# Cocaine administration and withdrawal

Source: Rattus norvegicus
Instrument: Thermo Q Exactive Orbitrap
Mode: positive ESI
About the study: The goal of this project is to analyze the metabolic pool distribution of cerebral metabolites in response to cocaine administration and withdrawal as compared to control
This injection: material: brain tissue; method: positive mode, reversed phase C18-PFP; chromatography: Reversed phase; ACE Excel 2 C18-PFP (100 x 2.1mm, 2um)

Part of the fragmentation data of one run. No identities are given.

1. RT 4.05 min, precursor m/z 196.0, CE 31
163.9 100
134.2 12
135.1 9
151.1 6
177.1 5
178.1 4
167.1 2
150.3 2
179.1 2
149.1 2
136.2 2
152.2 2
133.3 1
137.2 1
181.8 1
139.2 1
161.1 1

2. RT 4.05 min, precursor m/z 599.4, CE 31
582.3 100
273.7 27
568.8 26
546.9 25
251.6 22
229.6 20
221.2 19
295.6 18
265.0 11
317.5 9
243.0 8
353.0 8
309.0 8
199.2 7
177.2 7
581.6 7
207.6 7
538.2 7
537.5 6
515.5 6
449.6 5
361.7 5
250.8 4
560.6 4
427.2 4
397.0 4
282.4 4
294.9 4
339.5 4
471.6 4
494.0 4
525.0 3
405.2 3
493.2 3
560.0 3
344.2 3

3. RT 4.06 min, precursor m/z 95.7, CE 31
67.1 100
63.2 27
88.9 13
68.1 6
95.4 3

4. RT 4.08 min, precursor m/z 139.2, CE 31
69.1 100
121.1 36
83.1 11
95.2 6
139.1 6
97.1 4
107.1 4
93.1 2
70.1 2
111.2 2
122.2 2
81.2 1
125.1 1
57.1 1

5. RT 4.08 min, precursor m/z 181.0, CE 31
134.1 100
133.2 67
149.0 24
135.1 21
163.1 7
132.3 5
162.1 4
161.1 2
164.1 1
138.1 1
152.2 1

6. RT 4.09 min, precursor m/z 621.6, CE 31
604.4 100
273.7 27
590.8 25
568.7 23
229.6 20
221.1 19
251.7 19
603.6 17
295.5 16
265.1 11
309.1 10
317.4 9
243.0 9
559.8 9
207.6 8
282.2 7
515.7 7
353.1 6
591.4 6
537.7 6
199.1 6
569.4 5
339.5 5
449.6 5
427.5 5
397.1 4
471.6 4
493.7 4
177.1 4
326.3 4
582.4 4
272.5 4
546.6 3
294.7 3
250.8 3
432.3 3

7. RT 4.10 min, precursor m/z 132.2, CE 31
86.1 100
114.1 2
113.1 1
104.1 1

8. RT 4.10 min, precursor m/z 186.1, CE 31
167.1 100
110.1 86
169.0 54
168.1 49
157.1 24
139.2 16
154.0 14
140.1 11
126.1 11
141.1 11
111.1 10
123.1 9
109.4 9
149.0 9
153.0 8
143.1 8
151.1 8
88.0 7
170.1 7
125.1 7
155.1 6
158.2 5
138.1 5
159.2 5
129.2 4
142.0 4
116.1 4
121.2 3
150.1 3
144.1 2
127.0 2
156.1 2
128.3 2
145.2 2
97.1 2
107.3 2

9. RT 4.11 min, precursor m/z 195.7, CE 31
134.1 100
164.0 83
135.1 46
163.2 22
177.1 7
178.1 7
136.2 5
151.0 4
149.0 3
167.0 2
150.1 2
153.3 1
137.2 1
154.1 1
89.2 1

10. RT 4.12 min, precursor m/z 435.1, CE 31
423.7 100
424.4 4
418.0 1
425.4 1
335.2 1
417.3 1
251.7 1

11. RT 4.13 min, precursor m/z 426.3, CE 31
380.3 100
381.3 25
382.4 14
324.2 10
365.3 3
383.4 3
352.2 2
306.2 2
353.3 2
325.3 2
309.2 2
408.3 1

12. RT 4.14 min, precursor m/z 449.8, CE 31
438.2 100
404.3 3
439.1 3
432.5 1
229.5 1
349.9 1
285.6 1
273.6 1
320.4 1
431.5 1
